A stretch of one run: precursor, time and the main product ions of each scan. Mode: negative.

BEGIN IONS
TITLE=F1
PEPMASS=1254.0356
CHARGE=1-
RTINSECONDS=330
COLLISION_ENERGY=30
132.097 6
182.233 6
255.233 76
281.249 100
304.254 24
380.350 6
710.845 11
716.523 71
END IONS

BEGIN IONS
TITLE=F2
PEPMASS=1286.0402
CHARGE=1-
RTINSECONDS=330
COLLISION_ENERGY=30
100.062 25
132.005 25
140.166 27
179.136 25
303.230 29
304.224 69
304.264 100
712.286 44
1043.635 26
1078.383 30
END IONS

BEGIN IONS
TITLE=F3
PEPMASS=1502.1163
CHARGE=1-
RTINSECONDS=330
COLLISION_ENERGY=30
76.163 6
255.233 72
281.248 100
301.847 6
304.252 29
372.340 6
489.778 5
716.528 49
784.256 7
1424.115 7
END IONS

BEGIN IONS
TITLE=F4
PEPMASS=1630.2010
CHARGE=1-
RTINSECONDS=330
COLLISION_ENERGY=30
75.680 6
281.249 100
282.252 32
299.198 7
304.226 13
304.265 15
713.332 11
770.568 23
771.573 13
800.153 8
END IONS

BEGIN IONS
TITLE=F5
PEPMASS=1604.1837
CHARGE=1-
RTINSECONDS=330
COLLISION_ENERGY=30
100.463 10
281.249 100
304.257 43
437.890 10
617.012 11
744.554 16
770.574 22
1017.653 11
1171.125 10
1546.180 13
END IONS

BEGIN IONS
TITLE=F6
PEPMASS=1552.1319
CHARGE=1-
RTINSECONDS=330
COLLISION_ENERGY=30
123.846 12
239.140 13
281.249 58
303.917 12
304.222 21
304.258 64
305.250 100
713.487 19
766.535 21
1463.131 13
END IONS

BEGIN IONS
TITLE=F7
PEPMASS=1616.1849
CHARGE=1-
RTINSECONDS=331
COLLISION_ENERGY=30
91.691 9
99.013 9
139.702 9
262.410 9
281.248 100
304.245 45
364.662 10
384.017 9
485.375 9
770.565 42
END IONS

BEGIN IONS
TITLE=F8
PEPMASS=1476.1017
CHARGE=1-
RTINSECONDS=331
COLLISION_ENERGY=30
76.948 6
240.083 7
255.233 68
263.827 6
281.248 100
304.263 23
635.107 6
711.880 9
716.525 40
1130.086 7
END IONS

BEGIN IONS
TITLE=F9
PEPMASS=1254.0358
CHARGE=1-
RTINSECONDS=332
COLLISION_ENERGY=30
97.086 11
255.232 54
281.249 100
304.241 41
459.889 11
562.901 11
716.523 59
1118.213 10
END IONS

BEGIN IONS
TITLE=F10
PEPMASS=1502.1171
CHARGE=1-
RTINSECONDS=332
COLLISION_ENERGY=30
140.011 3
255.233 47
281.248 100
304.259 10
716.521 34
END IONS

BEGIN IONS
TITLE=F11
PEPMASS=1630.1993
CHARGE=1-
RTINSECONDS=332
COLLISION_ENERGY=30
143.408 17
258.342 18
279.233 100
281.247 30
283.263 22
303.753 18
304.238 82
770.580 53
1327.807 18
1343.834 20
END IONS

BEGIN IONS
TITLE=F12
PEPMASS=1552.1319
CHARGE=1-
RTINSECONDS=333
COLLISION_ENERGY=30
80.096 6
283.265 64
303.234 100
304.243 37
305.247 8
367.352 6
374.400 7
492.281 8
712.370 9
766.541 82
END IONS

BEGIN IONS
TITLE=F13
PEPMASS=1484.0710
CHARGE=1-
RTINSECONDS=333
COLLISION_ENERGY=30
156.995 13
255.233 63
281.248 100
282.253 22
283.265 26
303.234 87
304.228 47
304.267 25
710.898 20
766.530 16
END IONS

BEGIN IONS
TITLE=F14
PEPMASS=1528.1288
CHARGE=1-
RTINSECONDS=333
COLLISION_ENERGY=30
196.737 8
281.249 100
303.234 13
304.235 41
568.890 8
636.126 10
710.876 12
1181.350 9
END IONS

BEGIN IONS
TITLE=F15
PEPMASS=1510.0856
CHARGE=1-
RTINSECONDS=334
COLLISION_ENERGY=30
144.211 7
280.310 6
281.248 100
283.264 30
303.233 39
304.246 28
305.249 20
742.538 21
763.627 6
766.537 23
END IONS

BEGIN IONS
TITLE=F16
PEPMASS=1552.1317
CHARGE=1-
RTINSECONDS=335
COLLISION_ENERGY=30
140.011 4
259.243 12
283.264 65
303.233 100
304.251 16
480.311 5
591.917 3
712.938 4
766.540 65
1147.946 3
END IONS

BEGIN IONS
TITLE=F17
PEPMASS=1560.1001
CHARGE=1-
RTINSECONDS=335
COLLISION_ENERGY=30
95.638 17
99.605 17
133.432 18
283.264 65
303.234 98
304.251 100
710.958 27
766.537 32
963.422 21
1438.000 22
END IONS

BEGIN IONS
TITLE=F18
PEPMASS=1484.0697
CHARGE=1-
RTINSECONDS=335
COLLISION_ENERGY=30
255.233 23
281.249 73
283.265 77
303.233 100
304.238 89
712.256 20
718.341 18
766.546 31
788.011 18
1317.524 19
END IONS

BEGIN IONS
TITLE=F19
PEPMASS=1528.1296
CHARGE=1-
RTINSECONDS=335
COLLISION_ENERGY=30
101.482 6
112.622 6
160.369 6
171.660 8
279.982 7
281.248 100
304.264 14
397.406 7
467.205 7
742.534 15
END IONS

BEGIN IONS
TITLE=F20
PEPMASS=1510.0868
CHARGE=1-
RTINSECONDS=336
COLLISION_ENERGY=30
196.038 3
281.249 100
283.264 33
303.233 52
304.240 8
480.307 3
742.539 29
766.542 38
END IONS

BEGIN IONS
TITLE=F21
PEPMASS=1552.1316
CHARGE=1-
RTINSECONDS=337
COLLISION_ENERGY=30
71.521 11
181.219 15
283.264 58
303.233 100
304.246 90
712.844 24
712.965 18
766.543 91
793.755 18
1167.695 16
END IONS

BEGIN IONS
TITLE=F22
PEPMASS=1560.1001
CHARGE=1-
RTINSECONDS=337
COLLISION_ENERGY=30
179.320 23
283.264 100
303.235 74
304.226 25
304.259 67
329.250 27
622.576 24
710.951 30
766.536 35
792.551 36
END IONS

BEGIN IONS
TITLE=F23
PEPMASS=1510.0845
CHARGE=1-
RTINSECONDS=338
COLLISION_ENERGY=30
78.957 7
204.451 7
274.811 6
281.249 100
283.265 35
303.233 62
304.260 20
593.852 6
742.539 27
766.537 29
END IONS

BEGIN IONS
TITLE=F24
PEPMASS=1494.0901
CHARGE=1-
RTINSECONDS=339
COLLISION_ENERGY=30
209.107 20
281.250 61
304.260 86
305.249 30
331.264 100
384.705 22
436.284 26
514.900 22
750.542 23
923.596 22
END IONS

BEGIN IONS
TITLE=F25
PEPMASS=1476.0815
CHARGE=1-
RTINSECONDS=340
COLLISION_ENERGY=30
239.918 15
304.227 31
305.183 15
305.249 92
331.265 100
724.527 33
750.544 34
1194.024 18
END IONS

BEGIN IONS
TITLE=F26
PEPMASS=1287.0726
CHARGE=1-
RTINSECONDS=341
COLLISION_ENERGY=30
99.048 7
200.107 6
229.161 7
287.993 7
304.256 31
331.265 100
404.046 8
712.002 11
750.539 58
END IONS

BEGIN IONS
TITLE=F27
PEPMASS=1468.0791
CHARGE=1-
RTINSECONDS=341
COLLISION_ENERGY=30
88.026 7
279.234 35
283.267 7
304.237 25
305.249 100
341.778 7
554.920 7
710.923 9
724.524 26
742.538 9
END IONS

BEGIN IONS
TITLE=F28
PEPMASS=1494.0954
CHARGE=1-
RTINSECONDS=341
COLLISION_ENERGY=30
279.233 42
283.265 18
304.237 20
304.275 5
305.249 8
331.265 100
436.284 21
572.195 5
742.538 16
750.549 56
END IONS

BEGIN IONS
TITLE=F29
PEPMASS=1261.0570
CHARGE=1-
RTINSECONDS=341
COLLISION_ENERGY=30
160.966 6
304.236 29
305.248 100
346.385 7
346.718 6
554.202 6
724.530 60
793.701 8
END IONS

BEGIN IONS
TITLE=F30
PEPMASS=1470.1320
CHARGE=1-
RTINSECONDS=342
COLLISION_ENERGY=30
204.200 10
304.256 42
305.250 39
306.253 16
331.265 100
403.960 9
600.294 10
625.763 11
725.545 10
750.545 66
END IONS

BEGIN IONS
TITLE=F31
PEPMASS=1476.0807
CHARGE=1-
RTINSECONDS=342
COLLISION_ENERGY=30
78.958 8
269.008 7
304.241 36
305.249 100
331.263 56
418.273 8
501.300 7
540.632 9
724.525 29
750.538 33
END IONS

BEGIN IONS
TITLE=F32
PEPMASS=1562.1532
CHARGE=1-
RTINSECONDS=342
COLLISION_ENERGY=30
91.773 13
100.803 14
178.687 13
304.255 58
305.249 52
311.731 13
331.264 100
433.768 13
710.972 15
750.543 67
END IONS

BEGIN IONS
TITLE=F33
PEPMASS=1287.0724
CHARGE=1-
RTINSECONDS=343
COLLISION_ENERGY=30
78.958 8
226.112 9
290.818 10
304.253 45
305.248 65
331.264 100
605.530 11
710.838 15
750.545 73
END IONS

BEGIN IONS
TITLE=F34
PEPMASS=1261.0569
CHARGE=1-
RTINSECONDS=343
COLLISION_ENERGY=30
281.148 8
304.244 36
305.248 100
436.288 10
620.729 9
709.111 7
710.822 9
724.527 51
793.319 9
920.607 9
END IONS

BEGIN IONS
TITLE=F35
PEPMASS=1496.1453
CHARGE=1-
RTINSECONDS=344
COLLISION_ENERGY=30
84.095 9
140.010 8
304.234 37
305.248 100
331.264 38
462.301 12
710.836 10
750.541 58
1074.378 9
END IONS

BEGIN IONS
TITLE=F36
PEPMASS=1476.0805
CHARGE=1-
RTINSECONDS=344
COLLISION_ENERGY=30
112.849 15
163.956 15
266.932 14
304.231 52
305.248 100
381.429 15
710.982 18
724.531 24
750.536 29
999.224 18
END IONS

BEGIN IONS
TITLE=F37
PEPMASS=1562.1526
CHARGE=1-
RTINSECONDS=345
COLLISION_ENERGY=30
202.818 6
304.232 28
304.274 10
305.249 100
331.265 14
353.488 8
462.301 8
712.912 16
750.546 28
874.768 8
END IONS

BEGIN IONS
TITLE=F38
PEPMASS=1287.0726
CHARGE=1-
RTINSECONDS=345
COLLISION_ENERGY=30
156.120 10
168.192 10
243.897 9
304.255 48
305.249 100
330.775 10
350.389 12
355.821 10
392.822 11
750.540 57
END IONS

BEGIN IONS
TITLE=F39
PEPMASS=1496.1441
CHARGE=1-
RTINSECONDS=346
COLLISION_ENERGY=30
85.084 7
303.234 8
304.262 32
305.249 100
712.356 12
750.545 55
END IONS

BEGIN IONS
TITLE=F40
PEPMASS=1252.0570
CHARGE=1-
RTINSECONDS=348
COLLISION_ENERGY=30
134.139 5
155.982 5
255.233 100
261.132 5
281.249 97
304.233 20
458.188 5
700.527 48
711.832 6
733.529 6
END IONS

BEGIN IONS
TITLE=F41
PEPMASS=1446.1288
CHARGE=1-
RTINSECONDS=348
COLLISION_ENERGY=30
235.105 8
255.233 99
281.249 100
291.702 7
304.255 36
422.266 7
700.528 66
END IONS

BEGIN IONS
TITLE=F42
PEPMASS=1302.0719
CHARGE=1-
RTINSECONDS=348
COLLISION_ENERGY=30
199.093 14
304.237 92
305.248 100
433.720 18
711.966 24
750.538 25
END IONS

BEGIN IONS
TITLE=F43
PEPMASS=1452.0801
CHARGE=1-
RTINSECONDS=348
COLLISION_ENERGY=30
141.115 18
255.232 79
281.249 79
304.253 100
305.248 73
467.501 19
700.524 31
710.945 25
750.546 34
898.129 19
END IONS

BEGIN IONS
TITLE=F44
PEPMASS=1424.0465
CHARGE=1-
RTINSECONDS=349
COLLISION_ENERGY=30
255.233 60
281.248 100
304.269 15
550.781 9
577.570 8
613.081 10
622.639 7
700.529 45
710.909 11
942.609 7
END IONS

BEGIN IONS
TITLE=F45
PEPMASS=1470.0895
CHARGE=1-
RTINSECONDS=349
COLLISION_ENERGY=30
255.232 48
281.248 100
283.265 45
304.251 38
305.249 87
307.263 11
688.117 10
700.525 47
710.958 9
768.552 22
END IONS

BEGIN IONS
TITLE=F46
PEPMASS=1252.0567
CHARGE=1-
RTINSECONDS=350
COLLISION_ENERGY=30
255.233 46
281.249 100
304.242 9
436.284 10
700.530 72
END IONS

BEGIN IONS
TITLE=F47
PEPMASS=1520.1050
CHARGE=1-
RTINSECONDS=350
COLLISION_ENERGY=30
133.222 26
283.263 49
287.488 26
303.234 90
304.231 51
304.267 44
305.248 100
324.184 28
710.968 31
750.540 79
END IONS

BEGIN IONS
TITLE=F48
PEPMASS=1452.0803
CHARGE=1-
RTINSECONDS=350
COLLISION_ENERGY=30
78.958 10
140.011 7
255.233 38
259.243 4
281.249 92
303.233 100
304.229 5
464.316 17
700.529 43
750.545 63
END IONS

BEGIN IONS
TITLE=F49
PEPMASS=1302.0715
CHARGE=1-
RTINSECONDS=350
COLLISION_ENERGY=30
78.958 4
140.011 3
259.244 8
303.233 100
304.263 8
464.312 14
712.120 5
750.546 62
END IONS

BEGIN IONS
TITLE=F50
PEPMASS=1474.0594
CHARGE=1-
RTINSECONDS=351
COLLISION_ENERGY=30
255.234 22
281.249 100
303.234 53
304.258 44
603.268 16
700.531 21
710.962 18
750.552 17
754.563 15
1409.838 15
END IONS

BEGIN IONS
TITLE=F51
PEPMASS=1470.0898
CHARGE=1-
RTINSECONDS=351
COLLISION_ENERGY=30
207.983 17
281.249 85
283.264 35
305.249 100
402.082 19
700.532 26
712.627 26
768.557 32
END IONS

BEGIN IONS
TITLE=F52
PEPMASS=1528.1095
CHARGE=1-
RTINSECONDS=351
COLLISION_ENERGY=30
303.233 100
304.230 66
329.249 68
427.248 17
464.316 22
711.849 24
719.874 18
750.540 17
776.557 34
789.595 19
END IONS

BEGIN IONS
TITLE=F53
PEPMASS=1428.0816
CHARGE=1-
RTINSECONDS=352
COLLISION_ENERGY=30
108.899 8
280.800 8
281.249 100
282.253 15
304.244 35
377.706 8
710.979 8
726.544 10
1213.361 10
1390.732 8
END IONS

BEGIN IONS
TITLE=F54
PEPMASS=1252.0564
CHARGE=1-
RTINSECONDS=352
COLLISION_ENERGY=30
152.837 17
162.075 13
255.232 51
281.250 100
304.240 69
426.820 14
700.527 57
860.647 14
1051.748 16
END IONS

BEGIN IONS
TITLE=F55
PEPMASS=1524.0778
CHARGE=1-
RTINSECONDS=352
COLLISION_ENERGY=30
133.501 11
142.584 10
152.318 10
303.233 100
304.254 28
334.707 9
464.313 12
493.329 10
710.942 13
750.546 51
END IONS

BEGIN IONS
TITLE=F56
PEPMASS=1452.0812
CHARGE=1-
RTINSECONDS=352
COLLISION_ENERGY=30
78.958 6
255.233 31
259.243 11
281.249 100
303.233 95
304.264 9
436.282 5
464.314 14
700.528 41
750.544 62
END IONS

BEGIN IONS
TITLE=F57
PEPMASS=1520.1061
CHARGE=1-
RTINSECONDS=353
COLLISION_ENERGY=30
283.263 22
303.232 100
304.230 24
304.265 29
305.248 85
306.253 30
333.281 22
710.941 19
751.540 19
769.557 23
END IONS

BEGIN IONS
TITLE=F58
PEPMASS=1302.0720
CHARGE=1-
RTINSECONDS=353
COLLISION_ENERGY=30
303.233 100
304.228 24
304.265 23
554.205 12
710.917 12
732.275 12
750.543 50
880.893 11
900.417 12
969.362 14
END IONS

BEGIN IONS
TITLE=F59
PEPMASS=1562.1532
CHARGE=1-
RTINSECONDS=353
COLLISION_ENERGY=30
115.831 19
163.785 18
303.233 100
304.248 82
464.314 21
711.049 22
750.543 36
END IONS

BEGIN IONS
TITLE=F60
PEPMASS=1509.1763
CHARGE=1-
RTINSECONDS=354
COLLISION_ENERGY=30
90.981 9
303.234 100
304.245 45
420.332 9
428.817 9
647.879 10
686.389 10
710.983 16
750.544 79
775.269 9
END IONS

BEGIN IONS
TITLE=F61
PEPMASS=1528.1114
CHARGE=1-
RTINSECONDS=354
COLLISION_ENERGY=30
303.234 100
304.242 64
329.251 77
330.250 13
464.315 17
711.864 15
750.542 48
751.547 20
776.557 35
777.562 35
END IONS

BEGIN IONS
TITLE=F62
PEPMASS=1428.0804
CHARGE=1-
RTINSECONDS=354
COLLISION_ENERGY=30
89.998 14
281.248 100
446.677 17
545.243 18
642.743 19
710.994 26
726.551 24
870.027 15
END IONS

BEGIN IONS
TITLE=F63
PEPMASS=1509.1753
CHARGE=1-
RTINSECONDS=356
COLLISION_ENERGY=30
70.735 19
77.100 17
90.196 18
194.550 19
257.014 18
303.233 100
304.247 91
389.881 19
750.540 64
758.459 19
END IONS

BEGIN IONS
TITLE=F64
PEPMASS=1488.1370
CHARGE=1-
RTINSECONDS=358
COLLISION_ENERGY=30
279.234 79
281.248 100
304.230 21
307.263 13
434.788 10
726.547 43
838.249 11
1073.276 11
1154.859 11
END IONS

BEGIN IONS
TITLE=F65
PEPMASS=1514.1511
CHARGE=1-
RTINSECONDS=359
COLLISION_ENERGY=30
200.695 19
279.234 85
281.247 32
303.233 29
304.241 100
307.264 21
711.037 23
726.546 74
752.557 24
883.829 18
END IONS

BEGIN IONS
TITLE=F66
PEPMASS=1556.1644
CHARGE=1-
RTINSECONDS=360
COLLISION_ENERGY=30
146.657 6
283.265 56
304.225 11
304.264 19
305.249 100
331.267 9
452.971 6
713.767 9
768.549 50
1202.022 5
END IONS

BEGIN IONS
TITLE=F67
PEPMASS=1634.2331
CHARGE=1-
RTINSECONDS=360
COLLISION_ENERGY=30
85.407 15
132.539 15
281.249 100
282.252 26
283.263 22
284.271 14
309.277 16
772.577 16
773.584 19
1089.556 14
END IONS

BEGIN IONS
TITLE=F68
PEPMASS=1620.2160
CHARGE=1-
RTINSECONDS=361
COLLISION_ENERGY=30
75.509 16
233.714 18
239.236 16
281.248 100
283.264 21
304.245 78
613.344 18
680.444 16
772.581 77
1453.014 16
END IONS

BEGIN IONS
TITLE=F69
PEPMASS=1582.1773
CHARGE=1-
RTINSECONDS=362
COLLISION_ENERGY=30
179.666 16
226.287 16
283.264 59
304.244 98
305.250 21
327.589 18
331.264 100
713.187 20
794.574 34
1333.943 20
END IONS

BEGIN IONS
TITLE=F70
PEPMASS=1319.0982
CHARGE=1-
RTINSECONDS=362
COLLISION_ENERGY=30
283.263 20
304.261 47
305.249 100
440.220 11
712.830 11
712.948 18
716.419 14
752.670 12
768.542 13
1181.660 13
END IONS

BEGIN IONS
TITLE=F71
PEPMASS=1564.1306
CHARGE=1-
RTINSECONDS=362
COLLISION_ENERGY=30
100.061 19
108.243 16
114.747 17
116.856 18
283.263 41
304.248 100
331.265 33
710.974 27
794.573 33
END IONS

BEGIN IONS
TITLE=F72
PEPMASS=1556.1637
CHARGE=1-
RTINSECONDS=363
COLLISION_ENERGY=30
140.010 3
283.264 47
304.253 9
305.249 100
480.309 6
768.556 44
END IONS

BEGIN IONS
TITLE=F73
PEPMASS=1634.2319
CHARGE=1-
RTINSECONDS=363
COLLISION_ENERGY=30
74.683 5
193.816 5
281.249 100
282.252 25
283.265 39
304.237 26
711.027 8
772.589 26
773.587 24
1506.352 6
END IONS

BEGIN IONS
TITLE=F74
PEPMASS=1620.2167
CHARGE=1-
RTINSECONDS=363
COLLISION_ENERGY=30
85.899 10
117.397 10
128.011 13
246.511 12
281.249 100
283.261 13
304.251 78
618.178 12
772.587 18
END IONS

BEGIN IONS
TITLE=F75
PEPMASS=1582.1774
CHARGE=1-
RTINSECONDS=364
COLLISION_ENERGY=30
241.823 13
283.264 62
304.233 45
305.248 100
331.263 56
473.235 12
541.038 11
710.987 19
768.552 18
794.568 18
END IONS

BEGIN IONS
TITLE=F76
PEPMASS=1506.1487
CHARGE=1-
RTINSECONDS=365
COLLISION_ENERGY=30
72.685 5
80.125 5
87.269 4
212.194 4
225.776 4
255.232 7
269.249 100
304.255 24
712.298 8
718.538 26
END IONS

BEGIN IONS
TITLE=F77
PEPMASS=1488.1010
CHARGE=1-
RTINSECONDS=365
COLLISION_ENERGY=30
117.151 15
269.248 100
283.266 61
304.241 70
305.247 99
768.555 54
1304.979 16
END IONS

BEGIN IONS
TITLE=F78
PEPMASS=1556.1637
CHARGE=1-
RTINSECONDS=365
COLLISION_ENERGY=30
140.011 5
191.175 4
263.371 3
283.264 47
304.222 5
304.261 6
305.249 100
548.486 3
768.556 59
END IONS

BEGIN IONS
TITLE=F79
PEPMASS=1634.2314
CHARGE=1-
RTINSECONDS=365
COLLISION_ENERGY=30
84.408 15
93.633 15
123.445 14
281.249 100
283.265 20
304.255 96
632.948 17
713.685 24
772.583 28
861.551 17
END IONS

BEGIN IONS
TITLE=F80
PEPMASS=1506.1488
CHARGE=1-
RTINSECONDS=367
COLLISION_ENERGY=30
170.404 6
252.865 6
258.280 6
269.249 100
293.640 6
304.251 28
425.219 6
712.346 9
718.538 13
1323.335 7
END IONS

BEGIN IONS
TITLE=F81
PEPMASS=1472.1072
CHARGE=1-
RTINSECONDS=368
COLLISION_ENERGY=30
269.249 100
304.224 24
304.264 27
305.247 14
333.279 48
436.284 12
712.089 16
718.546 21
752.561 49
1293.191 15
END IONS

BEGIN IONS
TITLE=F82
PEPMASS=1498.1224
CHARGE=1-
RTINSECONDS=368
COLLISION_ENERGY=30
281.249 100
283.263 27
304.255 41
305.248 16
309.278 14
333.281 77
436.284 10
712.464 10
744.555 37
752.556 45
END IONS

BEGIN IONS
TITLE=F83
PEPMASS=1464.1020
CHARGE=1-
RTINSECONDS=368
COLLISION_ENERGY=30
269.248 100
281.249 94
283.265 25
304.237 57
519.726 13
718.544 14
744.548 25
746.233 13
964.882 15
1232.410 16
END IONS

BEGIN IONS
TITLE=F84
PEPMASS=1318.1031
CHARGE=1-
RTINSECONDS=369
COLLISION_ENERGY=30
127.048 5
239.281 7
304.227 8
304.262 11
305.250 9
333.280 100
436.285 8
710.878 5
725.834 6
752.559 48
END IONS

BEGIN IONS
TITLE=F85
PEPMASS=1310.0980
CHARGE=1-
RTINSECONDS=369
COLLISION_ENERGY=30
111.908 4
154.930 4
281.249 100
283.265 34
304.258 19
497.087 4
712.510 6
744.563 36
829.823 4
END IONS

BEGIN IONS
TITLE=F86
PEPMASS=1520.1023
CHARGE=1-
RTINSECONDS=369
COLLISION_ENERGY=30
105.452 9
206.052 10
281.250 92
283.265 16
304.230 17
304.270 16
333.279 100
402.593 10
744.548 12
752.559 44
END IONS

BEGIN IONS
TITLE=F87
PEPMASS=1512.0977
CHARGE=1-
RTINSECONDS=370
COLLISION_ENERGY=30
119.139 7
126.853 6
202.616 6
252.214 7
281.249 100
283.265 35
304.256 25
710.932 8
744.556 30
1010.102 7
END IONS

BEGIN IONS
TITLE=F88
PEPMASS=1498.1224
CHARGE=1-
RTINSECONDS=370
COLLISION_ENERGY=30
78.958 4
281.249 94
283.265 31
304.227 5
304.263 5
305.248 9
333.280 100
436.282 8
744.557 36
752.560 42
END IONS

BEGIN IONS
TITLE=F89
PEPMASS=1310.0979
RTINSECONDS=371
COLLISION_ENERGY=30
89.023 3
96.063 4
113.023 18
281.248 100
283.266 28
304.229 10
304.270 6
744.553 39
1228.682 4
END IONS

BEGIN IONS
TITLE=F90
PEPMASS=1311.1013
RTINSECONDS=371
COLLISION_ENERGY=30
113.023 10
281.248 100
282.252 29
283.265 35
284.270 8
304.234 25
304.273 9
711.070 9
744.551 39
745.560 49
END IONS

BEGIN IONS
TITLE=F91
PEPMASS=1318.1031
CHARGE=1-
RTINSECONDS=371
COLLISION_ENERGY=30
217.014 7
304.261 18
333.280 100
599.533 7
639.074 8
752.562 46
1231.215 9
END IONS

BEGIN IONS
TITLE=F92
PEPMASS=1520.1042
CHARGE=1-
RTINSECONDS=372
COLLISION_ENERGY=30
82.964 13
118.167 16
241.113 14
281.249 100
283.266 21
304.238 63
333.281 89
334.286 18
386.314 17
752.552 26
END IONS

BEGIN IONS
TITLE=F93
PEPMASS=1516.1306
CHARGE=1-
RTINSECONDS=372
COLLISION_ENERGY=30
281.250 100
300.919 10
304.229 29
304.270 14
309.280 39
527.524 11
621.590 9
671.352 9
712.496 14
770.564 11
END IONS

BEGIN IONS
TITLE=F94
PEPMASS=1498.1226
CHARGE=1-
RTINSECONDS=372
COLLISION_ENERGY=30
281.249 83
283.264 30
304.238 16
305.249 7
333.280 100
436.281 4
711.121 4
744.558 41
752.562 57
1436.398 4
END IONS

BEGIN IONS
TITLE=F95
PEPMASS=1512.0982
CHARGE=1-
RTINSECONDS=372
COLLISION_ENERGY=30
132.834 10
245.795 8
281.249 100
283.263 23
304.229 23
304.267 16
564.960 8
710.923 9
744.552 40
848.738 9
END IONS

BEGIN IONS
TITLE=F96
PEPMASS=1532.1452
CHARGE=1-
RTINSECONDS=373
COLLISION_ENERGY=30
75.832 20
133.322 19
182.767 21
304.253 100
333.280 84
334.282 27
470.316 19
710.983 30
972.313 20
1289.229 21
END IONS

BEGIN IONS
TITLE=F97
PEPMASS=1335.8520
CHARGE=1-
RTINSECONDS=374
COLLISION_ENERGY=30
71.012 39
89.023 36
100.039 42
101.023 54
113.023 100
119.034 16
143.034 15
161.046 23
304.263 38
1335.843 58
END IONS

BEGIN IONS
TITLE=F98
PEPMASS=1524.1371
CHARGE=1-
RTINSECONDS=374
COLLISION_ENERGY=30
281.249 50
283.264 17
304.231 26
333.279 100
398.140 14
483.111 14
710.941 19
810.941 12
1256.444 15
1410.258 17
END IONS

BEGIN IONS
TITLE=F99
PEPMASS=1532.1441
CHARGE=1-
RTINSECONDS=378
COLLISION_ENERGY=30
125.983 20
211.967 20
304.225 32
304.265 53
305.249 100
331.265 85
659.983 23
747.683 25
773.428 24
778.576 24
END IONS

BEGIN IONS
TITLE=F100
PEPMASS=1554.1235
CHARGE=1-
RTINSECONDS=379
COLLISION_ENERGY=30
78.958 12
85.721 12
96.337 12
129.592 12
132.692 12
172.033 11
304.250 62
305.248 100
331.265 74
710.980 18
END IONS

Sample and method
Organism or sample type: Homo sapiens
MS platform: Thermo Q Exactive HF hybrid Orbitrap
Time: 6 days
Material: iPSC-derived cardiomyocytes
Mass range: highmz
Treatment: fatty acid supplementation
Genotype: HADHA mutant
Method: reversed phase C18, negative mode
Project: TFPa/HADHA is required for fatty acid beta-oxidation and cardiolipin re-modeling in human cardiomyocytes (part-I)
